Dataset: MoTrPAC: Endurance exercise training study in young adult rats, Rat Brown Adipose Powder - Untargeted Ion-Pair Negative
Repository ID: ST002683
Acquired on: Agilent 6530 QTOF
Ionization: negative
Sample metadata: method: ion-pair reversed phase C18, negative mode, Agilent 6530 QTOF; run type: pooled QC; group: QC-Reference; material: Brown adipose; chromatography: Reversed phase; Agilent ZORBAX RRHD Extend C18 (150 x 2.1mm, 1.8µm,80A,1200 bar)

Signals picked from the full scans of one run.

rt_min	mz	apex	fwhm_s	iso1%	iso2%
14.87	335.189	2.6e3	5	-	-
14.87	640.283	2.5e3	6	-	-
14.87	845.317	2.3e3	8	-	-
14.87	621.393	2.1e3	10	-	-
14.87	493.339	1.9e3	9	-	-
14.87	492.164	1.7e3	7	-	-
14.88	554.302	2.3e3	19	-	-
14.88	1007.005	1.7e3	27	-	-
14.90	666.299	7.4e3	5	-	-
14.90	751.275	4.6e3	4	-	-
14.90	929.494	4.5e3	4	35	-
14.90	1174.963	3.6e3	10	-	-
14.90	675.360	3.2e3	10	-	-
14.90	836.254	3.1e3	6	-	-
14.90	1014.474	2.4e3	5	-	-
14.90	225.186	2.2e3	6	-	-
14.90	415.353	2.2e3	8	-	-
14.90	1099.448	1.8e3	4	-	-
14.92	844.316	5.3e3	10	-	-
14.92	1183.223	4.2e3	9	45	-
14.92	367.217	4.0e3	5	-	-
14.92	1014.271	3.5e3	10	44	-
14.92	297.244	1.9e3	10	-	-
14.93	524.279	7.4e3	5	43	-
14.93	609.365	6.6e3	6	43	-
14.93	435.211	4.7e3	4	-	-
14.93	852.586	4.6e3	9	-	-
14.93	714.298	3.5e3	5	-	-
14.93	836.052	3.1e3	10	59	-
14.93	892.517	2.9e3	5	73	-
14.93	760.338	2.2e3	9	-	-
14.93	609.257	1.8e3	7	-	-
14.93	799.277	1.8e3	4	-	-
14.95	626.347	7.1e3	6	49	-
14.95	572.317	4.0e3	4	-	-
14.95	977.491	2.3e3	4	-	-
14.95	279.233	2.2e3	7	-	-
14.95	593.374	1.7e3	5	-	-
14.97	548.319	5.4e3	5	-	-
14.97	1123.448	4.1e3	4	40	-
14.97	826.471	4.1e3	5	61	-
14.97	1038.472	4.0e3	4	61	-
14.97	840.189	3.3e3	5	33	-
14.97	411.242	2.8e3	5	-	-
14.97	528.277	2.4e3	5	-	-
14.97	848.453	2.1e3	5	-	-
14.97	933.430	2.0e3	4	-	-
14.98	1030.209	6.9e3	5	35	-
14.98	1148.652	5.8e3	5	71	-
14.98	687.324	5.5e3	5	25	-
14.98	670.234	5.4e3	5	30	-
14.98	1115.186	5.2e3	5	42	-
14.98	755.211	4.8e3	5	-	-
14.98	1043.611	4.1e3	4	55	-
14.98	275.201	2.7e3	5	-	-
14.98	1010.143	2.3e3	4	-	-
14.98	925.167	2.0e3	5	-	-
14.98	854.503	1.9e3	5	71	-
15.00	684.348	3.5e3	5	43	-
15.02	543.307	6.2e3	7	-	-
15.02	540.330	3.0e3	6	-	-
15.02	1019.612	1.9e3	4	74	-
15.03	1185.630	7.4e3	5	61	25
15.03	663.325	6.7e3	5	43	-
15.03	844.518	6.1e3	6	-	-
15.03	660.349	6.0e3	5	30	-
15.03	504.311	2.1e3	6	-	-
15.03	561.256	1.9e3	4	-	-
15.05	1176.165	5.4e3	7	33	17
15.05	830.501	2.9e3	6	47	-
15.05	519.366	2.0e3	4	-	-
15.06	943.512	5.0e3	6	64	-
15.06	349.206	4.3e3	4	-	-
15.06	1028.487	2.9e3	6	51	-
15.06	447.215	2.8e3	4	-	-
15.06	1113.466	2.4e3	4	63	-
15.06	433.237	2.0e3	9	-	-
15.06	1198.443	1.9e3	6	-	-
15.08	597.305	6.6e3	5	-	-
15.08	251.202	4.5e3	5	-	-
15.08	975.498	3.7e3	4	65	24
15.08	682.284	1.8e3	4	-	-
15.08	679.408	1.8e3	4	-	-
15.10	849.065	6.5e3	11	-	-
15.10	934.043	5.0e3	12	28	16
15.10	1104.001	4.0e3	12	-	-
15.10	1019.019	3.8e3	13	37	-
15.10	595.136	2.8e3	12	55	-
15.10	421.203	2.3e3	13	-	-
15.10	765.090	1.8e3	12	73	-
15.11	631.338	5.1e3	7	52	-
15.11	526.295	4.7e3	6	37	-
15.11	628.361	3.1e3	6	47	-
15.11	484.277	1.9e3	19	-	-
15.11	571.397	1.8e3	5	-	-
15.13	631.335	6.7e3	7	39	-
15.13	573.422	5.6e3	5	42	-
15.13	452.278	3.7e3	5	-	-
15.13	639.324	2.5e3	4	-	-
15.13	765.340	2.4e3	5	-	-
15.13	471.263	2.0e3	25	36	-
15.13	850.317	1.8e3	4	-	-
15.13	1028.336	1.7e3	11	41	-
15.15	982.208	5.5e3	6	-	-
15.15	367.231	4.8e3	12	-	-
15.15	1067.185	4.8e3	6	-	-
15.15	680.363	4.5e3	5	-	-
15.15	1152.163	3.5e3	6	-	-
15.15	834.532	3.3e3	6	50	-
15.15	457.400	2.0e3	7	-	-
15.16	607.261	4.0e3	5	32	-
15.16	1188.977	2.5e3	13	30	-
15.16	680.113	2.2e3	13	-	-
15.18	572.303	4.6e3	6	26	-
15.18	509.289	4.6e3	5	-	-
15.18	473.230	3.3e3	5	-	-
15.18	850.067	2.0e3	11	-	-
15.20	868.064	2.6e3	13	-	-
15.20	1038.019	2.5e3	13	-	-
15.20	368.237	2.2e3	14	-	-
15.21	239.202	2.8e3	9	-	-
15.21	953.042	2.1e3	14	-	-
15.21	382.131	1.9e3	27	-	-
15.23	425.257	7.3e3	6	32	-
15.23	1081.719	6.3e3	13	14	-
15.23	1166.696	5.9e3	12	-	-
15.23	546.301	5.8e3	7	29	-
15.23	316.921	5.6e3	20	-	-
15.23	719.275	5.5e3	5	25	-
15.23	604.362	5.2e3	4	-	-
15.23	386.195	4.4e3	5	-	-
15.23	804.252	3.2e3	6	-	-
15.23	716.256	3.0e3	5	-	-
15.23	801.235	3.0e3	4	-	-
15.23	889.230	2.7e3	5	-	-
15.23	283.264	2.5e3	35	-	-
15.23	974.204	2.3e3	4	-	-
15.23	1122.998	2.3e3	12	-	-
15.23	777.292	2.2e3	4	-	-
15.23	1059.186	2.1e3	4	-	-
15.23	886.212	2.0e3	4	-	-
15.23	483.129	1.9e3	3	-	-
15.23	461.367	1.9e3	5	-	-
15.23	971.190	1.9e3	4	-	-
15.23	526.458	1.9e3	7	-	-
15.23	947.247	1.8e3	6	40	-
15.25	255.232	7.4e3	7	-	-
15.25	478.294	7.1e3	5	-	-
15.25	668.312	5.5e3	4	-	-
15.25	481.332	5.0e3	4	40	-
15.25	528.474	4.1e3	18	-	-
15.25	460.282	3.8e3	5	-	-
15.25	838.268	3.5e3	4	-	-
15.25	753.292	3.3e3	4	31	-
15.25	692.313	3.2e3	5	47	-
15.25	687.384	3.0e3	5	-	-
15.25	862.267	2.5e3	6	-	-
15.25	923.246	2.1e3	4	-	-
15.26	469.284	5.2e3	5	-	-
15.26	513.311	3.8e3	5	-	-
15.26	375.250	1.9e3	5	-	-
15.26	461.293	1.8e3	10	-	-
15.28	622.234	3.6e3	4	-	-
15.28	707.212	3.5e3	4	-	-
15.28	299.201	2.1e3	5	-	-
15.28	444.199	2.1e3	5	-	-
15.28	459.128	2.1e3	6	-	-
15.28	460.341	1.9e3	3	-	-
15.28	792.190	1.8e3	4	-	-
15.28	877.167	1.8e3	4	-	-
15.30	947.610	6.3e3	5	60	-
15.30	537.257	5.5e3	5	28	-
15.30	820.518	4.1e3	7	58	-
15.30	1032.589	2.5e3	5	71	-
15.30	724.303	2.4e3	8	-	-
15.30	857.529	2.1e3	4	-	-
15.31	309.204	6.9e3	5	20	-
15.31	480.309	6.7e3	8	-	-
15.31	806.501	4.4e3	8	59	29
15.31	540.331	4.3e3	7	-	-
15.31	721.328	2.6e3	6	41	-
15.31	792.487	2.0e3	8	44	-
15.31	561.357	2.0e3	49	-	-
15.31	1135.659	1.8e3	4	-	-
15.31	718.352	1.8e3	8	-	-
15.33	381.246	5.5e3	13	33	-
15.33	353.216	3.6e3	11	31	-
15.33	891.480	2.0e3	9	63	-
15.33	1045.666	2.0e3	6	-	-
15.35	1023.487	2.6e3	9	-	-
15.35	405.223	2.1e3	5	-	-
15.35	472.232	2.1e3	7	-	-
15.36	572.318	3.9e3	9	39	-
15.36	265.218	3.0e3	5	-	-
15.38	281.249	4.2e3	8	-	-
15.40	563.272	6.1e3	5	47	-
15.40	1078.669	5.4e3	5	66	24
15.40	648.250	4.4e3	6	-	-
15.40	733.227	3.8e3	6	39	-
15.40	818.204	2.6e3	6	-	-
15.40	903.182	2.3e3	5	-	-
15.40	585.416	2.0e3	4	49	-
15.41	437.291	6.5e3	6	28	-
15.41	1163.648	3.4e3	6	61	22
15.41	665.341	3.2e3	5	53	-
15.41	566.350	2.3e3	4	46	-
15.41	363.221	2.1e3	9	-	-
15.43	528.311	3.7e3	6	45	-
15.43	1104.686	3.4e3	4	67	-
15.43	774.567	3.3e3	5	54	-
15.43	662.368	2.8e3	7	39	-
15.43	1049.501	1.9e3	6	-	-
15.43	1189.664	1.7e3	5	-	-
15.45	1178.179	5.9e3	7	34	-
15.45	507.442	4.4e3	5	30	-
15.45	633.352	3.2e3	6	46	-
15.45	435.129	3.1e3	5	-	-
15.45	420.198	2.4e3	7	-	-
15.45	729.385	2.4e3	5	-	-
15.45	748.551	2.0e3	6	47	-
15.46	848.580	3.3e3	5	-	-
15.46	603.437	2.9e3	5	-	-
15.46	457.401	2.3e3	8	40	-
15.46	417.224	1.9e3	6	-	-
15.46	396.252	1.9e3	4	-	-
15.48	655.472	2.8e3	4	-	-
15.48	677.455	2.8e3	4	53	-
15.48	580.117	2.7e3	34	-	-
15.48	509.147	2.5e3	9	-	-
15.48	315.233	2.4e3	5	-	-
15.48	494.214	2.0e3	6	-	-
15.48	435.252	2.0e3	9	-	-
15.48	497.186	1.9e3	4	-	-
15.50	444.307	2.2e3	4	-	-
15.51	439.274	6.0e3	5	37	-
15.53	939.230	5.7e3	6	42	-
15.53	1024.208	4.7e3	6	36	-
15.53	1194.162	3.2e3	6	41	-
15.53	1109.186	3.1e3	6	46	-
15.53	499.279	2.0e3	5	-	-
15.53	568.316	1.8e3	94	50	-
15.55	691.216	6.8e3	5	30	-
15.55	606.238	4.9e3	7	42	-
15.55	776.193	4.4e3	7	36	-
15.55	483.300	4.2e3	6	-	-
15.55	946.147	3.7e3	6	-	-
15.55	861.170	3.6e3	6	-	-
15.55	1031.125	3.1e3	7	-	-
15.55	1116.103	2.7e3	5	-	-
15.55	654.361	1.8e3	5	-	-
15.56	527.327	3.8e3	5	-	-
15.56	750.072	2.2e3	32	-	-
15.56	518.287	2.2e3	6	-	-
15.56	835.050	2.1e3	35	-	-
15.56	401.338	2.0e3	6	-	-
15.56	341.317	1.9e3	5	-	-
15.58	485.144	5.9e3	5	25	47
15.58	470.213	5.7e3	7	29	-
15.58	467.239	4.2e3	5	30	-
15.58	538.350	3.9e3	7	34	-
15.58	798.565	2.8e3	4	51	-
15.58	482.169	2.1e3	5	-	-
15.58	796.257	1.9e3	6	-	-
15.58	626.308	1.9e3	7	-	-
15.60	609.352	5.5e3	5	36	-
15.60	737.486	5.1e3	6	50	-
15.60	558.262	3.2e3	4	44	-
15.60	623.415	1.9e3	9	-	-
15.61	631.259	3.5e3	6	-	-
15.61	520.313	3.0e3	6	-	-
15.61	466.297	2.8e3	8	-	-
15.61	971.169	2.2e3	6	-	-
15.61	358.297	2.2e3	4	-	-
15.61	606.378	2.0e3	6	-	-
15.61	1056.148	2.0e3	5	-	-
15.61	457.317	1.7e3	6	47	-
15.63	716.237	4.1e3	6	-	-
15.63	801.215	3.4e3	5	-	-
15.63	821.034	2.5e3	33	-	-
15.63	886.192	2.3e3	6	-	-
15.63	475.246	2.0e3	6	-	-
15.65	568.361	6.8e3	7	-	-
15.65	788.582	5.7e3	4	38	-
15.65	717.233	5.1e3	7	28	-
15.65	547.278	4.9e3	7	24	-
15.65	802.211	4.2e3	7	32	-
15.65	402.297	4.1e3	29	-	-
15.65	887.188	4.0e3	5	35	-
15.65	826.271	4.0e3	7	42	-
15.65	911.246	3.9e3	7	30	-
15.65	1038.019	3.9e3	30	-	-
15.65	656.315	3.8e3	7	35	-
15.65	972.165	3.2e3	7	-	-
15.65	741.291	2.8e3	6	31	-
15.65	1081.200	2.5e3	5	44	-
15.65	1057.144	2.3e3	7	-	-
15.65	996.227	2.2e3	6	49	-
15.65	650.368	2.1e3	4	-	-
15.65	633.260	1.8e3	5	-	-
15.66	531.190	4.1e3	5	-	-
15.66	953.042	3.8e3	31	-	-
15.66	748.436	3.1e3	5	46	-
15.66	774.565	2.7e3	6	55	-
15.66	534.165	2.4e3	5	-	-
15.66	458.169	2.4e3	8	39	-
15.66	745.461	2.2e3	5	-	-
15.66	678.392	2.2e3	5	38	-
15.66	965.680	2.0e3	4	-	-
15.66	1166.180	1.9e3	7	52	-
15.66	910.994	1.8e3	14	-	-
15.68	609.527	5.4e3	7	44	-
15.68	528.216	3.7e3	6	-	-
15.68	595.320	2.3e3	5	-	-
15.68	947.864	1.9e3	6	74	-
15.68	379.158	1.8e3	5	-	-
15.68	1075.967	1.8e3	33	-	-
15.70	1122.997	3.5e3	26	-	-
15.70	651.079	3.1e3	37	-	-
15.70	525.240	2.0e3	6	-	-
15.70	1066.934	1.8e3	6	-	-
15.71	736.057	3.0e3	33	-	-
15.71	954.256	2.6e3	18	-	-
15.71	416.284	2.5e3	5	-	-
15.71	920.027	2.0e3	33	-	-
15.71	826.017	1.8e3	23	-	-
15.71	990.989	1.8e3	34	-	-
15.73	631.470	6.5e3	5	45	-
15.73	868.064	3.9e3	31	-	-
15.75	511.159	2.8e3	5	-	-
15.75	681.487	2.5e3	4	-	-
15.75	384.313	2.4e3	5	42	-
15.75	628.320	1.9e3	8	-	-
15.76	540.367	4.3e3	7	33	-
15.76	852.611	2.9e3	6	-	-
15.76	481.312	2.4e3	7	-	-
15.76	621.334	2.4e3	6	-	-
15.76	798.273	2.4e3	5	36	-
15.76	713.296	2.2e3	7	-	-
15.78	1095.217	7.2e3	6	37	-
15.78	1180.195	6.7e3	8	-	-
15.78	409.269	2.4e3	6	-	-
15.80	667.357	2.2e3	7	-	-
15.80	299.156	1.9e3	11	-	-
15.81	352.211	3.2e3	5	27	-
15.81	349.236	2.4e3	4	-	-
15.81	472.245	2.1e3	6	-	-
15.83	566.101	3.3e3	36	-	-
15.83	811.599	1.8e3	32	32	-
15.86	569.358	6.6e3	7	33	-
15.86	317.248	2.1e3	6	-	-
15.88	715.416	2.7e3	6	34	-
15.88	665.095	2.6e3	35	-	-
15.88	611.371	1.8e3	6	42	-
15.88	528.474	1.8e3	9	40	-
15.90	250.145	3.1e3	6	-	-
15.90	450.299	3.0e3	4	-	-
15.90	566.382	2.6e3	7	-	-
15.90	1039.232	2.2e3	11	-	-
15.90	906.012	1.9e3	33	-	-
15.91	390.226	5.7e3	6	-	-
15.91	387.252	4.0e3	7	37	-
15.93	552.352	4.2e3	7	41	-
15.93	283.264	4.0e3	23	-	-
15.93	627.365	2.2e3	5	-	-
15.93	574.331	2.0e3	8	-	-
15.95	905.197	7.4e3	4	-	-
15.95	990.177	4.8e3	4	47	-
15.95	1075.153	3.6e3	5	41	-
15.95	1160.131	3.4e3	4	40	-
15.96	562.313	3.9e3	6	36	-
15.96	562.359	3.7e3	8	41	-
15.96	499.364	2.3e3	6	-	-
15.98	1088.651	5.5e3	4	36	-
15.98	835.548	4.3e3	6	50	-
15.98	1173.628	3.0e3	4	73	-
15.98	465.320	2.2e3	5	-	-
15.98	820.518	2.1e3	7	-	-
16.00	834.532	3.7e3	9	-	-
16.00	848.548	2.5e3	9	-	-
16.01	355.264	6.0e3	5	25	-
16.01	508.341	5.4e3	7	31	-
16.01	568.361	3.8e3	8	-	-
16.01	749.358	2.8e3	8	35	-
16.01	919.510	1.9e3	12	54	-
16.01	611.526	1.9e3	4	-	-
16.03	523.328	3.2e3	6	45	-
16.03	1051.517	2.6e3	12	50	-
16.03	293.248	2.5e3	5	-	-
16.03	746.383	2.2e3	7	-	-
16.03	391.252	2.0e3	6	-	-
16.03	431.352	1.8e3	7	-	-
16.05	752.333	2.9e3	9	39	-
16.05	828.613	1.9e3	9	71	-
16.06	425.189	5.4e3	7	24	-
16.06	618.433	4.4e3	5	43	-
16.06	948.550	2.7e3	5	34	-
16.06	945.578	2.1e3	6	44	-
16.06	1056.818	2.0e3	5	75	-
16.08	811.678	3.9e3	5	68	-
16.08	608.395	2.7e3	8	-	-
